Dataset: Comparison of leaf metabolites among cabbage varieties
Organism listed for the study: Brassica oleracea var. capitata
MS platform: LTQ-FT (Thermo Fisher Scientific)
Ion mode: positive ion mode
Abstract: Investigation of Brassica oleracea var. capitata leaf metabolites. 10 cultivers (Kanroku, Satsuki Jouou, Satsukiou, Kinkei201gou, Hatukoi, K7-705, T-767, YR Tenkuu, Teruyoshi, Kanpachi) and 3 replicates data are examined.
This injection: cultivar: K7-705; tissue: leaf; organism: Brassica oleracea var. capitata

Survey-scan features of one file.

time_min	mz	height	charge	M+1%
12.26	198.185	1.1e4	-	-
12.32	177.105	1.3e4	-	-
12.35	391.284	1.0e4	-	-
12.40	551.351	2.3e4	-	-
12.43	666.245	3.0e4	-	-
12.43	649.218	2.7e4	-	-
12.43	324.206	9.7e3	-	-
12.43	223.561	7.7e3	-	-
12.43	223.558	6.8e3	-	-
12.47	164.074	8.3e3	-	-
12.50	391.284	1.1e4	-	-
12.50	753.066	6.1e3	-	-
12.54	1232.788	2.8e4	1	49
12.54	132.101	8.2e3	-	-
12.54	811.877	6.3e3	-	-
12.57	284.098	4.4e4	-	-
12.57	173.126	3.3e4	-	-
12.57	173.129	2.9e4	-	-
12.57	132.102	2.2e4	-	-
12.57	380.300	2.1e4	-	-
12.57	249.206	1.7e4	-	-
12.57	381.035	1.7e4	-	-
12.57	610.274	1.5e4	-	-
12.61	294.264	1.1e4	-	-
12.65	612.208	2.3e4	-	-
12.65	610.211	1.8e4	-	-
12.65	198.185	1.1e4	-	-
12.65	810.955	6.5e3	-	-
12.68	224.185	1.3e4	-	-
12.71	199.029	6.3e3	-	-
12.74	323.570	4.1e4	-	-
12.74	540.612	3.2e4	-	-
12.74	324.066	3.0e4	-	-
12.74	268.061	1.7e4	-	-
12.77	294.263	9.3e3	-	-
12.77	195.087	7.1e3	-	-
12.80	323.075	2.1e4	2	62
12.80	551.351	2.0e4	-	-
12.80	274.006	1.3e4	-	-
12.80	222.037	7.2e3	-	-
12.80	818.395	6.0e3	-	-
12.84	381.035	1.8e4	-	-
12.84	324.060	1.2e4	-	-
12.87	308.000	9.0e3	-	-
12.87	1102.619	7.3e3	-	-
12.87	380.036	7.2e3	-	-
12.90	382.029	1.3e4	-	-
12.93	713.196	1.3e4	-	-
12.93	294.263	1.2e4	-	-
12.93	377.046	6.2e3	-	-
12.96	798.271	2.0e4	-	-
12.96	798.246	2.0e4	-	-
12.96	781.222	2.0e4	-	-
12.96	796.272	1.7e4	-	-
12.96	391.083	1.7e4	-	-
12.96	781.245	1.2e4	-	-
12.96	611.214	6.3e3	-	-
13.00	236.184	3.4e4	-	-
13.00	491.039	2.1e4	-	-
13.00	224.185	1.4e4	-	-
13.03	382.029	1.3e4	-	-
13.08	266.232	4.1e4	-	-
13.08	249.206	1.9e4	-	-
13.08	268.061	1.7e4	-	-
13.12	391.084	2.7e4	-	-
13.12	308.269	7.6e3	-	-
13.19	224.185	1.3e4	-	-
13.22	540.946	3.5e4	-	-
13.22	541.281	1.1e4	-	-
13.22	539.633	7.1e3	-	-
13.22	818.897	6.2e3	-	-
13.26	269.812	1.0e4	-	-
13.26	539.615	8.9e3	-	-
13.26	469.348	7.7e3	-	-
13.31	382.029	1.4e4	-	-
13.31	834.408	7.3e3	-	-
13.35	249.206	1.8e4	-	-
13.35	269.814	6.9e3	-	-
13.35	282.279	6.3e3	-	-
13.38	236.184	3.2e4	-	-
13.38	198.185	1.3e4	-	-
13.42	1147.756	2.3e4	-	-
13.42	268.061	1.8e4	-	-
13.42	224.011	6.7e3	-	-
13.45	551.351	2.0e4	-	-
13.45	224.185	1.4e4	-	-
13.49	294.264	1.3e4	-	-
13.49	391.284	1.3e4	-	-
13.49	308.269	9.4e3	-	-
13.49	610.295	7.8e3	-	-
13.49	612.289	6.9e3	-	-
13.49	811.878	6.0e3	-	-
13.54	508.148	1.9e4	-	-
13.54	657.265	6.1e3	-	-
13.58	324.207	1.3e4	-	-
13.58	199.029	7.5e3	-	-
13.61	380.036	8.7e3	-	-
13.61	469.339	6.9e3	-	-
13.65	198.185	1.2e4	-	-
13.68	382.029	1.6e4	-	-
